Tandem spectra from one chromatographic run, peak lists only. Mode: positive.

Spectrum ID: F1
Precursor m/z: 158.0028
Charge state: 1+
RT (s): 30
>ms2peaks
75.9360; 56 / 78.9976; 356 / 97.0080; 377 / 106.9922; 999 /
111.9686; 169 / 116.9620; 110 / 125.0026; 596 / 130.0079; 33 /
134.9724; 21 / 158.0025; 25

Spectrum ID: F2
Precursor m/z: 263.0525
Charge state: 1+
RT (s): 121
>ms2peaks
84.9600; 20 / 86.0970; 39 / 174.1037; 21 / 191.0138; 21 /
198.9816; 77 / 199.1120; 20 / 216.9922; 178 / 217.1222; 55 /
219.8979; 23 / 231.0264; 112 / 235.0021; 26 / 237.9085; 70 /
239.9066; 25 / 263.0524; 999

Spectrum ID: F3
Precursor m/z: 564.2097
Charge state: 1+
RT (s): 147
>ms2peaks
86.0062; 128 / 132.0114; 445 / 171.1169; 26 / 174.1042; 30 /
187.1116; 43 / 189.1275; 152 / 199.1119; 133 / 215.1074; 33 /
217.1222; 347 / 227.1064; 37 / 245.1179; 61 / 259.0789; 72 /
348.1260; 999

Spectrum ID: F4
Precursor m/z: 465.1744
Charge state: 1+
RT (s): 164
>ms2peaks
97.0288; 41 / 175.1115; 45 / 176.1153; 45 / 181.0492; 60 /
191.1427; 50 / 219.1373; 49 / 222.1576; 57 / 249.1488; 88 /
250.1505; 211 / 255.0998; 43 / 285.1093; 125 / 303.1211; 81 /
370.6830; 40 / 465.1732; 999

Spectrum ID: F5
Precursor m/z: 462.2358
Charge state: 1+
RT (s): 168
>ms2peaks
97.0288; 293 / 127.0326; 91 / 185.0980; 230 / 186.1062; 183 /
201.1271; 999 / 213.1278; 56 / 219.1379; 167 / 229.1219; 328 /
230.0966; 284 / 247.1327; 416 / 249.1475; 82 / 251.2504; 45 /
265.1071; 92 / 275.8385; 45

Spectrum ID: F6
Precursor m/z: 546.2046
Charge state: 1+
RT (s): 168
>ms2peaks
122.0274; 28 / 138.0221; 93 / 140.0681; 999 / 187.1116; 92 /
199.1117; 177 / 201.1275; 125 / 209.0809; 37 / 217.1222; 142 /
227.1068; 45 / 229.1224; 209 / 230.1297; 299 / 233.1163; 29 /
245.1170; 151 / 263.1285; 30

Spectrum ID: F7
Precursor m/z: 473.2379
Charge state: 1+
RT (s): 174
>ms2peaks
127.0366; 11 / 138.8599; 9 / 203.0529; 25 / 213.9323; 10 /
234.1134; 11 / 235.1164; 15 / 248.0945; 11 / 293.1721; 119 /
295.1878; 285 / 324.9993; 10 / 327.8069; 9 / 473.2365; 999

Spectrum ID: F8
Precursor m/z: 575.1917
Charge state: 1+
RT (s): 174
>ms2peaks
148.9656; 44 / 165.9905; 225 / 166.9948; 57 / 173.8668; 47 /
217.0500; 51 / 230.1288; 41 / 249.1463; 59 / 251.0915; 51 /
267.1596; 49 / 343.0660; 46 / 413.1405; 386 / 432.1727; 68 /
499.8696; 41 / 575.1904; 999

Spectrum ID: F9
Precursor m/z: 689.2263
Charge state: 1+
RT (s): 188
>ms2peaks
265.1095; 102 / 297.0990; 44 / 327.1600; 77 / 387.1808; 181 /
391.1220; 57 / 419.1189; 22 / 433.1826; 82 / 451.1430; 999 /
625.1746; 398 / 657.1998; 103 / 689.2243; 34

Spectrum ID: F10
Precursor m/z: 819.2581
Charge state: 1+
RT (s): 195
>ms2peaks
211.0963; 216 / 212.0997; 68 / 213.1275; 120 / 214.1312; 83 /
223.0276; 174 / 231.1380; 72 / 232.1417; 61 / 241.0381; 174 /
249.1484; 177 / 250.1509; 113 / 255.0532; 103 / 283.0485; 67 /
285.0639; 66 / 429.1060; 999

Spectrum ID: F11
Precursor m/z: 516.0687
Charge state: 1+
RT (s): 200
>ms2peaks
159.0439; 119 / 191.0701; 680 / 215.1429; 640 / 232.9893; 128 /
233.1533; 999 / 248.9840; 88 / 250.9998; 93 / 261.9919; 84 /
263.9713; 321 / 265.0152; 132 / 276.9790; 102 / 277.9868; 161 /
307.9973; 231 / 309.0050; 139

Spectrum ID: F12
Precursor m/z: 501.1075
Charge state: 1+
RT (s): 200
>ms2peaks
195.0656; 117 / 205.0169; 331 / 215.0018; 77 / 217.0170; 284 /
223.0276; 133 / 233.0123; 251 / 235.0274; 999 / 247.0274; 293 /
251.0225; 291 / 253.0378; 455 / 265.0381; 666 / 293.0325; 117 /
393.0637; 466 / 433.1820; 82

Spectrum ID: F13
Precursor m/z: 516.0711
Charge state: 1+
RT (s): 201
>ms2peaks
159.0438; 152 / 191.0699; 999 / 215.1427; 479 / 220.9895; 106 /
232.9889; 172 / 233.1532; 973 / 250.9993; 120 / 261.9926; 110 /
263.9716; 446 / 265.0150; 163 / 276.9782; 154 / 277.9870; 235 /
307.9974; 331 / 309.0048; 166

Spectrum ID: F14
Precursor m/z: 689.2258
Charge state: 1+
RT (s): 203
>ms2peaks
141.9640; 59 / 177.0545; 77 / 247.3038; 65 / 265.1106; 169 /
318.1975; 65 / 327.1588; 108 / 387.1808; 174 / 417.1457; 64 /
450.1341; 119 / 451.1434; 999 / 689.2261; 866

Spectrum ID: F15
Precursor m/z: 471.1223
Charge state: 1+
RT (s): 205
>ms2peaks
85.0290; 49 / 145.0287; 38 / 163.0388; 357 / 191.0707; 40 /
195.0659; 39 / 197.0208; 262 / 229.0469; 999 / 231.0632; 38 /
245.0418; 185 / 247.0575; 433 / 421.0883; 41 / 425.1575; 44 /
453.1170; 58 / 471.1254; 45

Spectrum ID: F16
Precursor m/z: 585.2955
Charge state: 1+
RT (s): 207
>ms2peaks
105.0706; 46 / 133.0647; 128 / 177.0545; 155 / 195.0650; 999 /
229.1228; 25 / 247.1329; 76 / 567.2808; 24 / 585.2876; 801

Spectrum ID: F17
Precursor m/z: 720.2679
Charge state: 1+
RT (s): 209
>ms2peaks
173.1326; 39 / 183.1167; 54 / 186.1039; 46 / 187.1123; 21 /
196.0880; 29 / 199.1116; 527 / 201.1272; 147 / 208.0967; 47 /
211.1116; 245 / 213.1274; 30 / 217.1221; 23 / 229.1221; 999 /
231.1373; 34 / 247.1326; 137

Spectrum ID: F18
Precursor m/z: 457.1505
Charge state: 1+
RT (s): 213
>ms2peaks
149.0597; 79 / 177.0545; 165 / 191.0701; 88 / 198.0288; 38 /
199.0365; 500 / 202.0599; 45 / 203.0675; 68 / 213.0520; 84 /
231.0626; 999 / 248.0651; 61 / 249.0727; 36 / 395.1100; 124 /
439.1026; 48 / 457.1511; 244

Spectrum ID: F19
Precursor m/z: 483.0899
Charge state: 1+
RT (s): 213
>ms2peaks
91.0547; 29 / 163.0385; 47 / 164.0424; 30 / 195.0648; 34 /
196.0681; 24 / 217.1589; 26 / 223.0598; 350 / 224.0633; 316 /
269.0417; 49 / 379.0800; 90 / 407.0729; 46 / 433.0515; 54 /
465.0787; 38 / 483.0892; 999

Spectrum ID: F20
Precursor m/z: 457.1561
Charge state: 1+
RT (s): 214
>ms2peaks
149.0597; 79 / 177.0545; 161 / 191.0700; 81 / 198.0286; 36 /
199.0364; 498 / 202.0599; 42 / 203.0676; 67 / 213.0521; 86 /
231.0626; 999 / 248.0654; 52 / 377.0991; 37 / 395.1096; 127 /
439.1044; 36 / 457.1530; 236

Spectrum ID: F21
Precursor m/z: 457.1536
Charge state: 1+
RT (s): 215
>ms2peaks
149.0596; 74 / 177.0545; 159 / 191.0700; 84 / 198.0285; 32 /
199.0364; 482 / 202.0597; 50 / 203.0677; 69 / 213.0520; 82 /
231.0626; 999 / 248.0651; 45 / 249.0728; 27 / 395.1092; 43 /
439.1465; 30 / 457.1496; 254

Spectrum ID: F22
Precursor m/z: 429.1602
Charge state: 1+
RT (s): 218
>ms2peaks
159.0441; 161 / 161.0597; 156 / 175.0388; 178 / 189.0546; 681 /
189.0782; 223 / 190.0828; 276 / 191.0703; 481 / 205.0495; 223 /
207.0650; 164 / 221.0803; 999 / 232.0706; 156 / 305.0789; 171 /
365.0995; 242 / 397.1277; 736

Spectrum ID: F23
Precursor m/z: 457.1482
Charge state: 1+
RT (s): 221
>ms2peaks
149.0595; 81 / 177.0545; 158 / 191.0698; 81 / 198.0286; 34 /
199.0363; 513 / 202.0600; 36 / 203.0675; 72 / 213.0520; 95 /
231.0625; 999 / 248.0651; 58 / 249.0731; 37 / 411.1413; 40 /
439.1412; 36 / 457.1491; 257

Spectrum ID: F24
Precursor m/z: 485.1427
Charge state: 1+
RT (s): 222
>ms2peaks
85.0288; 72 / 119.0854; 41 / 145.1014; 46 / 177.0548; 123 /
187.1479; 67 / 197.0207; 254 / 201.1633; 122 / 219.1743; 86 /
229.0468; 999 / 247.0572; 415 / 261.0731; 366 / 319.0785; 74 /
379.0990; 574 / 485.1428; 182

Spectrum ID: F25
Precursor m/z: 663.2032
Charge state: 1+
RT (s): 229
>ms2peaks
191.0701; 451 / 199.0370; 241 / 203.0681; 119 / 231.0620; 292 /
361.1040; 172 / 389.0981; 187 / 393.1316; 201 / 405.0944; 169 /
411.1418; 137 / 421.1241; 174 / 423.1055; 200 / 439.1360; 999 /
455.2259; 167 / 663.2053; 127

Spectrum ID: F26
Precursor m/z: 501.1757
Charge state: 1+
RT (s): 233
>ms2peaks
104.1074; 67 / 175.0730; 150 / 197.0206; 125 / 199.0367; 73 /
203.0678; 680 / 229.0464; 275 / 231.0627; 194 / 245.0794; 49 /
263.0887; 999 / 451.0998; 46 / 457.1837; 47 / 469.1504; 60 /
483.1234; 46 / 501.1792; 199

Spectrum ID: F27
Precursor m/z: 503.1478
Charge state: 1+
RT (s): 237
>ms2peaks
191.0699; 21 / 199.0364; 291 / 203.0679; 36 / 213.0528; 50 /
231.0626; 999 / 263.0886; 107 / 393.0941; 21 / 421.0885; 20 /
439.0996; 158 / 453.1143; 91 / 471.1257; 668 / 503.1515; 90

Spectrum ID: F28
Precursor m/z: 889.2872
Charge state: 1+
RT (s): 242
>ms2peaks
177.0555; 137 / 191.0711; 114 / 197.0210; 85 / 198.0297; 74 /
199.0362; 473 / 203.0682; 65 / 213.0533; 61 / 229.0467; 418 /
231.0622; 999 / 405.0941; 109 / 437.1186; 362 / 439.1355; 204 /
455.1303; 555 / 457.1473; 290

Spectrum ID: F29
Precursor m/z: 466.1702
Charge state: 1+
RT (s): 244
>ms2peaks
267.0656; 307 / 293.0809; 414 / 295.0601; 628 / 313.0706; 590 /
315.0858; 398 / 321.0759; 400 / 323.0906; 388 / 327.0860; 792 /
339.0863; 332 / 349.0698; 330 / 367.0811; 357 / 385.0914; 333 /
399.1072; 675 / 417.1176; 999

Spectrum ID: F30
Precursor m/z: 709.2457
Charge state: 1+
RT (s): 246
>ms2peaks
197.0207; 208 / 198.0283; 166 / 199.0365; 208 / 229.0469; 999 /
230.0549; 30 / 231.0624; 566 / 345.0750; 57 / 373.0686; 151 /
377.0986; 101 / 405.0937; 328 / 409.1253; 73 / 423.1050; 221 /
437.1202; 778 / 455.1310; 569

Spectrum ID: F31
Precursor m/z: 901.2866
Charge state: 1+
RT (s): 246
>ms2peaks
197.0210; 226 / 198.0289; 119 / 199.0371; 114 / 229.0470; 999 /
231.0632; 185 / 373.0683; 119 / 377.0984; 75 / 405.0939; 290 /
409.1270; 42 / 419.1105; 62 / 423.1052; 143 / 437.1199; 813 /
455.1313; 606 / 469.1451; 113

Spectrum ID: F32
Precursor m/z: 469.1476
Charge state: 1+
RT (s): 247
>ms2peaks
197.0206; 285 / 198.0288; 97 / 199.0361; 157 / 229.0469; 999 /
231.0625; 262 / 245.0778; 55 / 261.0372; 82 / 373.0679; 208 /
377.0985; 72 / 405.0939; 187 / 419.1124; 67 / 437.1213; 219 /
451.1370; 61 / 469.1490; 110

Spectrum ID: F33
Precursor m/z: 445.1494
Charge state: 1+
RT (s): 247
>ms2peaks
131.0493; 52 / 159.0439; 418 / 177.0545; 119 / 189.0546; 66 /
191.0701; 999 / 205.0493; 217 / 237.0746; 45 / 303.0646; 56 /
307.0961; 39 / 335.0911; 59 / 363.0857; 99 / 367.1177; 61 /
395.1119; 90 / 413.1226; 89

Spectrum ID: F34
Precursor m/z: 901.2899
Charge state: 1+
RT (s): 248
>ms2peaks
197.0206; 232 / 198.0289; 166 / 199.0369; 150 / 229.0468; 999 /
231.0619; 163 / 245.0790; 55 / 373.0679; 194 / 377.1006; 84 /
405.0938; 308 / 423.1050; 215 / 437.1205; 883 / 455.1316; 933 /
469.1459; 123 / 530.2809; 42

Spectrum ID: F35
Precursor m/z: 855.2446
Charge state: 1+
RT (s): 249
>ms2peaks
191.0701; 70 / 197.0208; 191 / 198.0288; 258 / 199.0368; 134 /
215.0311; 128 / 229.0471; 925 / 231.0629; 191 / 373.0695; 177 /
377.0996; 99 / 391.0796; 150 / 405.0935; 625 / 423.1044; 444 /
437.1205; 999 / 455.1306; 872

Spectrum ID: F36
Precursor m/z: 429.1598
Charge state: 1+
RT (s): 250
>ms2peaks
131.0493; 76 / 159.0439; 486 / 161.0594; 67 / 175.0388; 113 /
189.0545; 180 / 190.0623; 366 / 191.0701; 999 / 207.0646; 52 /
221.0800; 98 / 337.1066; 59 / 347.0913; 52 / 365.1015; 116 /
397.1285; 70 / 411.1031; 93

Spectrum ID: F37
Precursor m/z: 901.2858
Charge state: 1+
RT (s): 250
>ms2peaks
197.0204; 257 / 198.0295; 110 / 199.0366; 100 / 229.0471; 999 /
231.0632; 159 / 245.0774; 94 / 373.0679; 167 / 377.1006; 71 /
405.0937; 246 / 423.1046; 146 / 437.1204; 930 / 451.1361; 82 /
455.1307; 712 / 469.1507; 171

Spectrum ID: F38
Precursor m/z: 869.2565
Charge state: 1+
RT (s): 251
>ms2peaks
191.0712; 31 / 197.0209; 169 / 198.0295; 63 / 199.0374; 50 /
229.0470; 999 / 231.0630; 139 / 345.0724; 42 / 373.0670; 114 /
377.1016; 24 / 405.0927; 145 / 423.1064; 41 / 437.1200; 565 /
439.1328; 33 / 455.1301; 303

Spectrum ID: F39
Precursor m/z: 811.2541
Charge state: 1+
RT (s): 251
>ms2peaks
119.0859; 37 / 159.0441; 289 / 175.0392; 40 / 189.0545; 308 /
190.0625; 71 / 191.0701; 999 / 229.0472; 125 / 231.0629; 52 /
365.1005; 161 / 379.1177; 41 / 397.1281; 373 / 405.0937; 41 /
437.1191; 96 / 455.1286; 183

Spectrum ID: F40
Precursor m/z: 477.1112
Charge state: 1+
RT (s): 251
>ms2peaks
90.9770; 73 / 147.0031; 45 / 195.0395; 78 / 221.0181; 473 /
253.0445; 999 / 303.0629; 111 / 325.0442; 105 / 335.0897; 87 /
335.1255; 40 / 359.0904; 57 / 363.1198; 199 / 391.1146; 215 /
413.0964; 67 / 459.1010; 78

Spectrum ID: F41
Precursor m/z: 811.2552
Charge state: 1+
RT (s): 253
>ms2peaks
159.0440; 312 / 189.0545; 293 / 191.0702; 999 / 197.0217; 64 /
198.0282; 42 / 229.0470; 297 / 231.0629; 50 / 365.1030; 148 /
373.0697; 52 / 379.1145; 89 / 397.1277; 416 / 405.0961; 66 /
437.1207; 220 / 455.1305; 154

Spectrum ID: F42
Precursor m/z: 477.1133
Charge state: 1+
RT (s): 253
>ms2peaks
90.9770; 68 / 147.0029; 67 / 195.0393; 85 / 221.0184; 459 /
253.0443; 999 / 275.0674; 62 / 303.0620; 95 / 325.0459; 143 /
335.0895; 85 / 335.1252; 56 / 357.0706; 53 / 363.1203; 231 /
391.1158; 181 / 459.1021; 64

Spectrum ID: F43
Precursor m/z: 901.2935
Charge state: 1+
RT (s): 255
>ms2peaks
191.0707; 49 / 197.0206; 248 / 198.0296; 93 / 199.0379; 125 /
229.0469; 999 / 229.0685; 51 / 231.0642; 189 / 373.0677; 164 /
405.0934; 253 / 423.1047; 97 / 437.1208; 815 / 451.1371; 126 /
455.1315; 503 / 469.1463; 288

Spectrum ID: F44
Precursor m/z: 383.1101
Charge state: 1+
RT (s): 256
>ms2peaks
131.0492; 96 / 147.0440; 92 / 159.0440; 481 / 175.0388; 333 /
176.0466; 486 / 189.0547; 212 / 190.0621; 139 / 191.0701; 999 /
249.0909; 89 / 277.0853; 158 / 305.0804; 300 / 333.0756; 139 /
365.1022; 143 / 383.1122; 226

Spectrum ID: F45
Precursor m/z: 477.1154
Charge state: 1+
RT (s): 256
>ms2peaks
90.9771; 83 / 147.0025; 61 / 195.0392; 86 / 221.0183; 512 /
253.0443; 999 / 303.0620; 99 / 325.0439; 138 / 335.0882; 99 /
335.1258; 76 / 357.0714; 76 / 363.1195; 259 / 391.1151; 221 /
413.0955; 65 / 459.1003; 77

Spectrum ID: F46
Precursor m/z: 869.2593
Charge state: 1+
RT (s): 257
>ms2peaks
191.0700; 28 / 197.0209; 222 / 198.0288; 93 / 199.0366; 79 /
211.0367; 33 / 229.0469; 999 / 230.0538; 26 / 231.0627; 206 /
373.0671; 209 / 377.0994; 93 / 405.0933; 392 / 423.1023; 58 /
437.1207; 764 / 455.1308; 499

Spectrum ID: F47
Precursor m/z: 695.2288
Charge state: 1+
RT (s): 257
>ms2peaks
197.0206; 184 / 198.0288; 157 / 199.0368; 151 / 229.0471; 999 /
229.0691; 65 / 231.0622; 213 / 247.0574; 62 / 373.0682; 152 /
377.1002; 72 / 405.0936; 273 / 409.1250; 43 / 423.1066; 143 /
437.1203; 807 / 455.1304; 473

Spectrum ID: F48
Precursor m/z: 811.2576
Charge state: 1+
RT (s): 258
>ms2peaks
85.0289; 22 / 119.0850; 22 / 131.0492; 26 / 159.0439; 313 /
189.0547; 236 / 190.0621; 40 / 191.0700; 999 / 229.0469; 25 /
337.1077; 26 / 365.1023; 152 / 397.1280; 371

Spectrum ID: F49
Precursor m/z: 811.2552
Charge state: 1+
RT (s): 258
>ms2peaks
131.0493; 36 / 159.0439; 330 / 175.0391; 29 / 189.0545; 229 /
190.0620; 49 / 191.0700; 999 / 229.0476; 23 / 365.1019; 148 /
397.1275; 415 / 455.1288; 23

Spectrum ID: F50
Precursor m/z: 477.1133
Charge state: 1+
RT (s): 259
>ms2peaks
90.9771; 92 / 147.0028; 67 / 195.0389; 86 / 221.0182; 560 /
253.0443; 999 / 275.0682; 65 / 303.0633; 109 / 317.0789; 59 /
325.0440; 164 / 335.0879; 91 / 335.1257; 64 / 363.1200; 244 /
391.1151; 213 / 459.1028; 73

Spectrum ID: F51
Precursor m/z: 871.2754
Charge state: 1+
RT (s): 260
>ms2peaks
197.0209; 180 / 198.0284; 102 / 199.0361; 82 / 229.0470; 999 /
231.0627; 138 / 347.1252; 65 / 373.0683; 113 / 377.0994; 57 /
393.1308; 159 / 405.0941; 195 / 423.1062; 85 / 437.1201; 659 /
439.1372; 56 / 455.1307; 409

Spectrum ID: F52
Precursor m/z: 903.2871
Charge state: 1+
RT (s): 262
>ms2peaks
191.0700; 102 / 197.0205; 259 / 199.0364; 254 / 229.0467; 999 /
231.0625; 386 / 245.0215; 139 / 373.0679; 151 / 405.0922; 219 /
421.0658; 127 / 437.1204; 610 / 453.0936; 226 / 455.1317; 470 /
471.1032; 165 / 471.1621; 316

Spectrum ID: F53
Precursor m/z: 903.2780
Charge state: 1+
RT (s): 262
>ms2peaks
197.0205; 248 / 199.0366; 294 / 229.0469; 999 / 231.0630; 473 /
245.0211; 159 / 373.0685; 155 / 393.0645; 129 / 405.0935; 254 /
421.0659; 136 / 437.1196; 736 / 453.0936; 274 / 455.1306; 506 /
471.1060; 175 / 471.1648; 221

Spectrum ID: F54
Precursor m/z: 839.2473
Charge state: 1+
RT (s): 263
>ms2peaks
191.0695; 77 / 197.0209; 194 / 198.0283; 85 / 199.0367; 98 /
229.0466; 999 / 230.0546; 51 / 231.0626; 94 / 373.0681; 134 /
405.0952; 201 / 407.1100; 132 / 423.1053; 64 / 437.1203; 790 /
455.1296; 448 / 820.6569; 51

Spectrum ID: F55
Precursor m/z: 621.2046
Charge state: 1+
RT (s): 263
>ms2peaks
131.0493; 25 / 159.0439; 150 / 189.0543; 138 / 191.0701; 380 /
205.0496; 30 / 207.0669; 28 / 247.0760; 23 / 251.0882; 54 /
275.0712; 45 / 303.0658; 46 / 305.0807; 24 / 369.1508; 26 /
413.1415; 999

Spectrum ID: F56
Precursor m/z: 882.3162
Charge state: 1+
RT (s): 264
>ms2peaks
159.0439; 135 / 189.0545; 164 / 190.0623; 35 / 191.0701; 667 /
365.1014; 170 / 397.1277; 999 / 415.1382; 724

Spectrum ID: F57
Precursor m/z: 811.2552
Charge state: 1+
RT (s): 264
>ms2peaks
131.0493; 36 / 159.0438; 279 / 189.0546; 298 / 190.0617; 44 /
191.0701; 999 / 207.0636; 25 / 229.0472; 84 / 365.1019; 160 /
397.1277; 375 / 437.1226; 88 / 455.1301; 79 / 490.5733; 22 /
596.2454; 24 / 724.0261; 24

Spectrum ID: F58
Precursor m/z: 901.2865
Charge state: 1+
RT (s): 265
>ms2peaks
197.0208; 241 / 198.0289; 94 / 199.0366; 113 / 229.0469; 999 /
231.0627; 189 / 373.0670; 114 / 377.0995; 59 / 405.0933; 219 /
419.1116; 56 / 423.1056; 59 / 437.1198; 779 / 451.1365; 93 /
455.1311; 431 / 469.1470; 327

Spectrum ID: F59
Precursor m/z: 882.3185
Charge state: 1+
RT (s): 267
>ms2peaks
159.0441; 115 / 189.0544; 179 / 190.0620; 31 / 191.0700; 641 /
365.1009; 129 / 377.2007; 22 / 397.1278; 999 / 415.1378; 770 /
562.3170; 20

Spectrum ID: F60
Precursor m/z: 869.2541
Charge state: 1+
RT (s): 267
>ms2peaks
191.0707; 84 / 197.0208; 244 / 198.0283; 114 / 199.0360; 142 /
229.0465; 999 / 231.0634; 136 / 373.0680; 167 / 377.1014; 100 /
405.0924; 270 / 406.3251; 67 / 423.1046; 115 / 437.1200; 857 /
455.1308; 392 / 634.2750; 58

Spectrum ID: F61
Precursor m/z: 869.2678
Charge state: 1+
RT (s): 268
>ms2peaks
191.0705; 55 / 197.0211; 232 / 198.0294; 121 / 229.0467; 999 /
231.0623; 254 / 362.7459; 55 / 373.0662; 139 / 376.6820; 61 /
377.0987; 77 / 405.0947; 272 / 423.1039; 125 / 437.1201; 756 /
455.1315; 513 / 775.5978; 61

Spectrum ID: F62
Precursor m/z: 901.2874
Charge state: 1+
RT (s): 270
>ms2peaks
197.0207; 240 / 198.0291; 121 / 199.0363; 121 / 229.0470; 999 /
231.0625; 210 / 243.0628; 168 / 373.0675; 151 / 377.0983; 74 /
405.0917; 277 / 419.1107; 122 / 437.1196; 796 / 451.1356; 196 /
455.1300; 508 / 469.1462; 415

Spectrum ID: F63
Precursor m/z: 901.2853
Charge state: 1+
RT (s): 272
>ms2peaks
197.0207; 217 / 198.0283; 86 / 199.0364; 177 / 229.0469; 999 /
231.0624; 429 / 243.0629; 108 / 373.0676; 135 / 405.0941; 243 /
419.1053; 57 / 423.1015; 97 / 437.1203; 910 / 451.1378; 131 /
455.1310; 457 / 469.1467; 255

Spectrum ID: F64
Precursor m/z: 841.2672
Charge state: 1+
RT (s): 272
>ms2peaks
177.0544; 172 / 189.0547; 132 / 197.0207; 220 / 198.0287; 122 /
199.0374; 135 / 229.0472; 999 / 231.0628; 292 / 373.0696; 118 /
377.0987; 115 / 405.0936; 302 / 409.1242; 270 / 423.1050; 101 /
437.1196; 801 / 455.1304; 527

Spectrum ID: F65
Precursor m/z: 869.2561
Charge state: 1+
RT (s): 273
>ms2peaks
197.0205; 199 / 198.0287; 210 / 199.0368; 91 / 211.0370; 34 /
229.0468; 999 / 230.0546; 39 / 231.0627; 189 / 373.0675; 141 /
377.0989; 71 / 405.0942; 296 / 409.1269; 53 / 423.1048; 94 /
437.1202; 774 / 455.1303; 456

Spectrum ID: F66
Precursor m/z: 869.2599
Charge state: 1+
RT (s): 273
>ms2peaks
197.0208; 189 / 198.0287; 201 / 199.0365; 102 / 229.0469; 999 /
230.0553; 40 / 231.0624; 156 / 245.0794; 44 / 365.1380; 40 /
373.0680; 179 / 377.0989; 68 / 405.0944; 359 / 423.1042; 102 /
437.1202; 849 / 455.1309; 536

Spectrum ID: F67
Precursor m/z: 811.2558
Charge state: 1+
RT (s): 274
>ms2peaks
159.0440; 26 / 191.0700; 71 / 197.0208; 205 / 198.0284; 105 /
199.0361; 83 / 229.0468; 999 / 231.0625; 159 / 373.0675; 141 /
377.0989; 73 / 379.1146; 774 / 405.0938; 217 / 423.1042; 95 /
437.1200; 803 / 455.1306; 510

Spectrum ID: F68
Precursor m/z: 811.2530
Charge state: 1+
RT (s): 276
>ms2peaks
159.0441; 177 / 189.0544; 336 / 191.0703; 400 / 197.0213; 197 /
198.0289; 61 / 229.0470; 999 / 231.0630; 124 / 373.0681; 138 /
379.1148; 889 / 397.1316; 89 / 405.0931; 260 / 423.1053; 95 /
437.1201; 758 / 455.1310; 479

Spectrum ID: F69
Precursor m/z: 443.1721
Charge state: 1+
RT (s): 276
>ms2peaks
131.0490; 92 / 159.0439; 545 / 161.0593; 62 / 189.0543; 101 /
190.0616; 53 / 191.0701; 999 / 205.0493; 54 / 221.0804; 84 /
235.0757; 67 / 319.0963; 87 / 347.0904; 75 / 351.1219; 64 /
379.1187; 51 / 443.1717; 148

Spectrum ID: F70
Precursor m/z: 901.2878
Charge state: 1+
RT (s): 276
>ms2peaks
197.0205; 195 / 198.0289; 125 / 199.0365; 132 / 229.0469; 999 /
231.0629; 227 / 243.0627; 109 / 245.0783; 343 / 373.0676; 133 /
377.0984; 89 / 405.0949; 159 / 437.1202; 714 / 451.1357; 345 /
455.1305; 564 / 469.1462; 623

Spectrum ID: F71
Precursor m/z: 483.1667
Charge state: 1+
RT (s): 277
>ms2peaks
103.0548; 116 / 105.0705; 73 / 131.0491; 999 / 133.0654; 99 /
161.0595; 207 / 163.0750; 245 / 198.0293; 72 / 199.0369; 84 /
229.0478; 118 / 231.0620; 224 / 245.0793; 114 / 275.0878; 160 /
451.1383; 478 / 483.1626; 236

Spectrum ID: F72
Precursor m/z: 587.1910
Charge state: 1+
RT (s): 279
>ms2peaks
140.0680; 248 / 141.0718; 52 / 147.0440; 62 / 159.0442; 166 /
189.0544; 999 / 191.0701; 317 / 207.0646; 145 / 261.0910; 94 /
317.0805; 148 / 319.0976; 136 / 321.1111; 129 / 347.0915; 209 /
349.1068; 80 / 379.1164; 109

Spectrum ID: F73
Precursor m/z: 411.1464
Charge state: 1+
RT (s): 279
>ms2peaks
131.0492; 73 / 159.0439; 533 / 175.0388; 135 / 189.0545; 581 /
191.0701; 999 / 203.0695; 244 / 204.0781; 135 / 205.0492; 101 /
205.0858; 75 / 206.0572; 226 / 319.0950; 144 / 347.0906; 174 /
379.1180; 192 / 411.1489; 72

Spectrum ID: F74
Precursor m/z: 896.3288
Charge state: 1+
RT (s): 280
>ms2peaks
159.0437; 111 / 175.0394; 32 / 189.0544; 219 / 190.0620; 160 /
191.0700; 703 / 193.0858; 29 / 207.0650; 28 / 221.0803; 169 /
347.0909; 43 / 365.1016; 220 / 379.1159; 30 / 397.1276; 999 /
415.1382; 556 / 429.1538; 218

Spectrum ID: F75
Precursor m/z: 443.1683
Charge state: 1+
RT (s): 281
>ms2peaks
159.0437; 55 / 175.0390; 24 / 177.0546; 21 / 189.0546; 45 /
190.0624; 41 / 191.0699; 148 / 199.0368; 40 / 201.0520; 24 /
203.0686; 22 / 231.0622; 151 / 235.0938; 552 / 352.0947; 20 /
425.1575; 19 / 443.1671; 999

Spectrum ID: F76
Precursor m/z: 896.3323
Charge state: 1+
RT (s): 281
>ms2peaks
118.0866; 64 / 159.0440; 109 / 175.0395; 30 / 189.0544; 214 /
190.0624; 109 / 191.0701; 585 / 207.0648; 37 / 221.0807; 129 /
347.0901; 30 / 365.1006; 155 / 379.1162; 50 / 397.1278; 999 /
415.1383; 554 / 429.1546; 162

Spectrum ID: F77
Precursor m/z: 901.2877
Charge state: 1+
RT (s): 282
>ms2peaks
197.0207; 232 / 198.0288; 104 / 199.0364; 87 / 229.0469; 999 /
231.0623; 162 / 245.0781; 143 / 373.0673; 112 / 405.0942; 203 /
419.1107; 56 / 423.0967; 56 / 437.1203; 771 / 451.1355; 225 /
455.1310; 593 / 469.1460; 218

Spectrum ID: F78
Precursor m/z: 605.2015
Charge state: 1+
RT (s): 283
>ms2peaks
131.0491; 43 / 149.0596; 39 / 159.0439; 344 / 177.0545; 62 /
189.0544; 529 / 191.0701; 999 / 193.0501; 21 / 305.0799; 22 /
319.0959; 22 / 337.1043; 21 / 347.0913; 20 / 365.1007; 110 /
397.1276; 121

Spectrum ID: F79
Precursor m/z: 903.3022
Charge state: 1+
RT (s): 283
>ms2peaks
197.0210; 93 / 199.0366; 342 / 203.0683; 102 / 213.0518; 174 /
217.0838; 202 / 229.0468; 344 / 231.0626; 857 / 245.0781; 613 /
249.0729; 999 / 419.1122; 93 / 437.1206; 240 / 451.1356; 591 /
457.1455; 458 / 469.1465; 464

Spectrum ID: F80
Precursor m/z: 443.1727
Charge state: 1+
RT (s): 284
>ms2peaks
131.0488; 39 / 159.0438; 218 / 175.0388; 45 / 189.0543; 102 /
190.0619; 81 / 191.0700; 437 / 199.0361; 79 / 205.0493; 32 /
231.0624; 198 / 235.0938; 999 / 333.0747; 35 / 365.1012; 42 /
411.1044; 108 / 443.1677; 533

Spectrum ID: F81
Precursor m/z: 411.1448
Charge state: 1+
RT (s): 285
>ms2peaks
159.0439; 167 / 189.0544; 999 / 191.0701; 357 / 203.0706; 80 /
263.0715; 65 / 277.0864; 44 / 291.1026; 109 / 295.0976; 61 /
303.0659; 43 / 307.0978; 46 / 319.0950; 190 / 347.0905; 328 /
351.1237; 94 / 379.1180; 416

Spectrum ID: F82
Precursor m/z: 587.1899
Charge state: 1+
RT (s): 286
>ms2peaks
129.0335; 51 / 140.0680; 360 / 141.0715; 51 / 147.0439; 44 /
159.0443; 70 / 161.0598; 63 / 189.0545; 999 / 191.0704; 180 /
207.0645; 109 / 261.0913; 80 / 317.0806; 162 / 319.0957; 91 /
321.1110; 85 / 347.0910; 153

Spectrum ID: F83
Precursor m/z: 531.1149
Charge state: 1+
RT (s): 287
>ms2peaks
205.0177; 124 / 217.0166; 168 / 233.0117; 134 / 235.0276; 328 /
253.0388; 148 / 335.0591; 308 / 378.0402; 429 / 379.0488; 214 /
391.0485; 999 / 393.0640; 668 / 411.0751; 352 / 421.0592; 411 /
453.0848; 465 / 471.0961; 137

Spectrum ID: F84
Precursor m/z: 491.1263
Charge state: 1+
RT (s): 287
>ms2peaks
90.9769; 55 / 221.0183; 471 / 253.0444; 999 / 275.0670; 58 /
303.0625; 66 / 325.0439; 100 / 335.0899; 79 / 335.1271; 50 /
357.0695; 57 / 363.1200; 204 / 391.1145; 207 / 413.0958; 63 /
441.0937; 50 / 459.0999; 87

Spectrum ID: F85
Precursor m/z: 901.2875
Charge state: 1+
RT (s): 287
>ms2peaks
197.0207; 211 / 198.0288; 71 / 199.0357; 78 / 229.0469; 999 /
231.0629; 131 / 373.0679; 141 / 377.1003; 58 / 391.1138; 34 /
405.0942; 205 / 419.1091; 33 / 437.1203; 687 / 451.1356; 134 /
455.1309; 264 / 469.1457; 367

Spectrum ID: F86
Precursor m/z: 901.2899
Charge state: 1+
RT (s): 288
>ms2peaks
197.0211; 230 / 198.0291; 98 / 199.0365; 97 / 229.0468; 999 /
231.0628; 136 / 314.3890; 30 / 373.0681; 124 / 377.0992; 54 /
391.1160; 45 / 405.0949; 187 / 437.1199; 668 / 451.1371; 159 /
455.1320; 258 / 469.1458; 320

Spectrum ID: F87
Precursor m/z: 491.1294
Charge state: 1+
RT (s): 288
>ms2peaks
147.0034; 61 / 199.0363; 55 / 221.0179; 490 / 229.0475; 106 /
253.0442; 999 / 275.0681; 74 / 325.0447; 129 / 335.1260; 78 /
363.1190; 300 / 381.0717; 61 / 391.1146; 211 / 413.0988; 59 /
441.0929; 76 / 459.1033; 76

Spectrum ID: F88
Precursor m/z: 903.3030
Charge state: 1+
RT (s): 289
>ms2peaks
197.0206; 171 / 198.0284; 104 / 199.0364; 307 / 213.0523; 59 /
229.0469; 999 / 231.0626; 933 / 245.0783; 50 / 249.0730; 336 /
373.0684; 110 / 405.0938; 217 / 419.1122; 50 / 437.1200; 609 /
451.1356; 236 / 469.1454; 392

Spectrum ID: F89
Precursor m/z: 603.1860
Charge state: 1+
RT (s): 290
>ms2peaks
131.0496; 48 / 159.0440; 355 / 173.0235; 265 / 177.0548; 130 /
189.0543; 348 / 190.0616; 67 / 191.0702; 999 / 192.0779; 333 /
205.0495; 259 / 275.0713; 52 / 303.0640; 55 / 335.0913; 52 /
363.0841; 74 / 367.1218; 47

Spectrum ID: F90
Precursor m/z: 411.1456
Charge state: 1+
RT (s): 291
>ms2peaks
131.0495; 109 / 159.0438; 494 / 175.0390; 117 / 189.0545; 451 /
191.0702; 999 / 199.0366; 121 / 203.0693; 399 / 204.0779; 231 /
206.0578; 98 / 231.0626; 400 / 319.0964; 112 / 379.1176; 134 /
393.0966; 117 / 411.1437; 461

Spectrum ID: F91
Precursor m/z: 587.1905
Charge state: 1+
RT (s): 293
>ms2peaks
131.0493; 56 / 140.0680; 127 / 159.0441; 245 / 161.0597; 84 /
189.0546; 999 / 191.0702; 417 / 207.0648; 101 / 289.0863; 76 /
317.0801; 101 / 319.0970; 68 / 321.1124; 48 / 347.0912; 120 /
379.1148; 165 / 587.1880; 49

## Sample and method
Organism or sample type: Stachytarpheta cayennensis
Instrument: Q Exactive
This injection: method: C18 reverse phase, positive mode, Q Exactive; extract: methanol-water (4:1); latitude and longitude as deposited: 21.59 N, 157.96 W; material: plant
Study: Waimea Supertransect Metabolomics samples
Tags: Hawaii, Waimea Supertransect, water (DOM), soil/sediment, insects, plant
